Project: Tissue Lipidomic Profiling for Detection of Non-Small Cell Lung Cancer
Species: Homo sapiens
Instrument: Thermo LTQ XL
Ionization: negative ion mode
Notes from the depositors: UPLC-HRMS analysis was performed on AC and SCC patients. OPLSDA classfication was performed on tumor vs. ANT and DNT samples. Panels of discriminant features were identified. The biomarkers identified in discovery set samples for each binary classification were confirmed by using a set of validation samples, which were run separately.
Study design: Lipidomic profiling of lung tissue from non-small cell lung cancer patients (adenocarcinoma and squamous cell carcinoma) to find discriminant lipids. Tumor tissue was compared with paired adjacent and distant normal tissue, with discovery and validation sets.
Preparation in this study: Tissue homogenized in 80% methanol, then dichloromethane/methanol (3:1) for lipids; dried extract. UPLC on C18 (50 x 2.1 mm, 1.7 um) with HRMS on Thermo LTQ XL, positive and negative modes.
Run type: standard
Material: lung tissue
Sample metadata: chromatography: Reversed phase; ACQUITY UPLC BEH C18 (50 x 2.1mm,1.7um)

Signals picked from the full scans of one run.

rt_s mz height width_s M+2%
1018 229.9199 1.1e4 11 -
1018 186.0126 1.1e4 6 -
1019 280.9376 1.3e4 27 -
1021 403.2633 1.4e4 8 -
1021 128.0086 1.1e4 25 -
1022 155.0340 1.8e4 88 -
1022 188.8864 1.8e4 27 -
1022 160.9723 1.7e4 39 -
1022 434.8615 1.5e4 13 -
1022 225.1486 1.3e4 19 -
1022 253.1438 1.2e4 18 -
1022 257.2115 1.2e4 8 -
1022 198.9655 1.1e4 15 -
1022 179.9797 8.3e3 7 -
1023 309.2064 1.6e4 19 -
1023 156.0288 1.5e4 19 -
1023 126.0293 1.4e4 33 -
1023 252.0159 1.3e4 30 -
1023 360.9738 1.1e4 9 -
1024 215.0913 1.5e4 17 -
1024 379.0487 1.3e4 34 -
1024 217.0255 1.1e4 11 -
1025 277.1439 1.5e4 32 -
1025 271.1909 1.3e4 15 -
1026 276.1961 1.9e4 23 -
1026 189.0293 1.8e4 25 -
1026 111.0435 1.1e4 12 -
1028 180.0066 1.6e4 15 -
1028 145.0141 1.5e4 36 -
1028 165.0544 1.5e4 23 -
1028 256.1911 1.4e4 8 -
1028 292.9863 1.3e4 33 -
1028 109.9980 1.2e4 47 -
1029 112.9798 2.2e4 11 -
1029 324.9419 1.9e4 13 -
1029 233.1020 1.8e4 103 -
1029 215.8674 1.5e4 12 -
1029 186.9965 1.0e4 13 -
1030 512.8775 1.9e4 62 -
1030 177.0544 1.5e4 17 -
1030 209.0809 1.4e4 19 -
1030 406.1840 1.2e4 6 -
1031 366.9393 2.0e4 54 -
1031 112.9880 1.7e4 19 -
1031 173.0092 1.4e4 12 -
1031 358.0839 1.2e4 14 -
1031 177.0294 1.0e4 9 -
1032 309.1705 2.0e4 115 -
1032 205.8386 1.9e4 18 -
1032 111.0071 1.7e4 56 -
1032 199.1327 1.5e4 17 -
1032 229.9148 1.4e4 26 -
1032 112.0388 1.2e4 6 -
1034 341.0483 1.7e4 14 -
1034 120.0552 1.6e4 14 -
1034 204.0291 1.6e4 55 -
1034 171.0298 1.3e4 12 -
1034 255.8214 1.3e4 19 -
1035 188.0997 1.9e4 72 -
1035 184.0139 1.6e4 6 -
1035 147.0185 1.3e4 31 -
1036 141.0187 1.9e4 30 -
1036 724.8728 1.6e4 15 -
1036 456.9558 1.6e4 57 -
1036 194.0559 1.4e4 14 -
1036 570.8359 1.1e4 17 -
1036 506.3346 1.0e4 19 -
1036 582.8792 9.2e3 12 -
1037 280.9658 1.6e4 51 -
1037 240.9994 1.5e4 34 -
1037 168.0290 1.5e4 12 -
1037 186.0296 1.1e4 8 -
1037 204.9692 1.0e4 9 -
1038 181.0498 1.5e4 57 -
1038 197.0445 1.5e4 34 -
1039 220.1458 1.9e4 84 -
1039 176.0340 1.6e4 15 -
1039 160.0502 1.5e4 26 -
1039 714.8425 1.5e4 43 -
1039 172.0252 1.4e4 9 -
1039 265.9500 1.3e4 28 -
1039 241.1800 1.1e4 12 -
1039 231.9829 1.1e4 19 -
1041 224.8024 1.5e4 24 -
1041 194.0812 1.3e4 5 -
1041 122.0061 1.2e4 18 -
1041 197.8068 1.1e4 5 -
1042 141.0895 1.6e4 25 -
1042 173.0450 1.4e4 19 -
1042 180.9880 1.3e4 24 -
1042 582.9015 1.2e4 9 -
1042 167.0448 1.2e4 23 -
1042 269.9594 1.0e4 11 -
1043 237.0508 1.9e4 17 -
1043 274.0463 1.5e4 37 -
1043 138.0546 1.3e4 17 -
1043 149.0454 1.1e4 12 -
1043 153.0907 9.7e3 8 -
1044 459.0672 1.6e4 26 -
1044 187.0601 1.4e4 7 -
